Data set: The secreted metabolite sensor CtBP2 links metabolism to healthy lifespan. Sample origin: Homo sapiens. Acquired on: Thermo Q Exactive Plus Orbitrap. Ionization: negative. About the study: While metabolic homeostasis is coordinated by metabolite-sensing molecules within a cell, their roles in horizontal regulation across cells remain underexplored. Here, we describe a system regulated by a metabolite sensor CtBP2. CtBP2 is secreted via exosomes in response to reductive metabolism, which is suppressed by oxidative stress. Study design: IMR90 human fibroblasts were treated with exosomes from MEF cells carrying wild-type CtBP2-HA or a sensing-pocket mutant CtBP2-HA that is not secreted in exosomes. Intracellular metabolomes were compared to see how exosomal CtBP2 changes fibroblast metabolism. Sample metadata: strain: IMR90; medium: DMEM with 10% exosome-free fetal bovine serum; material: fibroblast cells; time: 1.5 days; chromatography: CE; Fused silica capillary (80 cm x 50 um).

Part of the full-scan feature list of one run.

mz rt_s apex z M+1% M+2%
200.002 499 5.2e3 - - -
194.937 500 1.1e4 - - -
259.130 500 1.1e4 1 12 -
398.025 501 6.0e3 - - -
151.040 501 4.7e3 - - -
132.030 501 7.6e4 - - -
300.049 501 2.1e4 1 9 -
230.997 501 1.7e4 1 9 7
76.970 501 1.6e4 - - -
852.019 501 4.8e3 - - -
135.045 502 5.6e4 1 9 -
117.056 502 2.2e4 1 7 -
108.996 502 3.2e4 - - -
248.582 502 6.3e3 - - -
115.003 503 6.7e3 - - -
88.040 503 8.9e4 - - -
327.984 504 4.1e4 1 6 -
287.049 504 1.7e4 - - -
88.040 505 1.3e5 1 3 -
133.033 505 1.2e5 1 2 -
265.067 505 3.9e4 1 9 -
115.004 505 2.4e4 - - -
114.019 505 1.2e4 - - -
363.044 505 1.1e4 1 13 -
251.989 505 1.0e4 - - -
479.093 506 4.3e4 1 14 -
132.033 506 2.3e4 1 13 97
132.015 506 8.8e3 - - -
349.966 506 5.8e3 - - -
162.041 506 5.4e3 - - -
346.055 506 2.3e5 1 11 2
444.032 506 6.2e4 1 8 -
248.080 506 2.2e4 - - -
542.009 506 2.1e4 1 12 -
271.067 507 1.1e4 - - -
639.986 507 6.6e3 - - -
233.007 507 5.9e4 1 5 -
279.053 507 5.3e4 1 9 -
94.981 507 3.6e4 - - -
226.552 507 1.6e4 2 26 -
278.056 507 1.2e4 - - -
552.087 507 9.0e3 - - -
75.009 507 6.2e3 - - -
454.111 508 2.1e4 1 27 -
76.970 508 1.4e4 - - -
330.983 508 7.3e3 - - -
369.044 508 5.8e3 - - -
101.061 508 1.5e4 - - -
274.104 508 1.2e4 1 14 -
117.056 508 6.4e3 - - -
94.981 509 4.2e4 - - -
98.974 509 6.5e3 - - -
155.002 509 1.4e4 - - -
242.007 509 9.9e3 - - -
144.030 510 1.3e4 - - -
241.072 510 9.0e3 2 33 -
207.012 510 1.5e5 1 10 4
203.067 510 1.0e5 1 8 2
309.506 510 5.2e4 2 22 -
319.043 510 4.5e4 1 9 -
108.996 510 3.4e4 - - -
304.989 510 2.4e4 1 18 3
301.044 510 1.3e4 1 15 -
828.033 510 6.9e3 1 26 -
399.021 510 6.5e3 - - -
514.997 510 6.1e3 - - -
159.077 510 6.0e3 - - -
594.974 510 5.2e3 - - -
742.067 511 8.5e4 1 27 7
840.046 511 3.1e4 1 25 8
370.530 511 1.2e4 2 26 -
417.020 511 1.2e4 1 12 -
938.022 511 6.7e3 1 27 -
138.020 511 4.8e3 - - -
98.974 511 6.3e3 - - -
94.981 512 4.6e4 - - -
75.562 512 1.8e4 - - -
216.928 512 9.1e3 - - -
230.986 512 4.8e3 - - -
166.018 513 6.4e4 1 6 4
96.960 513 5.1e4 - - -
194.937 513 1.4e4 - - -
263.995 513 1.3e4 - - -
292.914 513 7.9e3 - - -
365.120 513 5.6e3 - - -
174.947 513 4.0e4 - - -
108.996 514 3.4e4 - - -
352.890 514 4.9e3 - - -
108.996 514 3.7e4 - - -
289.033 514 1.6e4 1 11 -
245.114 514 8.2e3 1 14 -
254.913 515 7.0e3 - - -
132.030 515 5.4e3 - - -
128.035 516 2.9e5 - - -
152.002 516 2.0e4 - - -
99.009 516 5.2e3 - - -
347.039 517 8.3e3 - - -
445.933 517 8.1e3 - - -
152.996 517 7.5e3 - - -
543.909 517 4.9e3 - - -
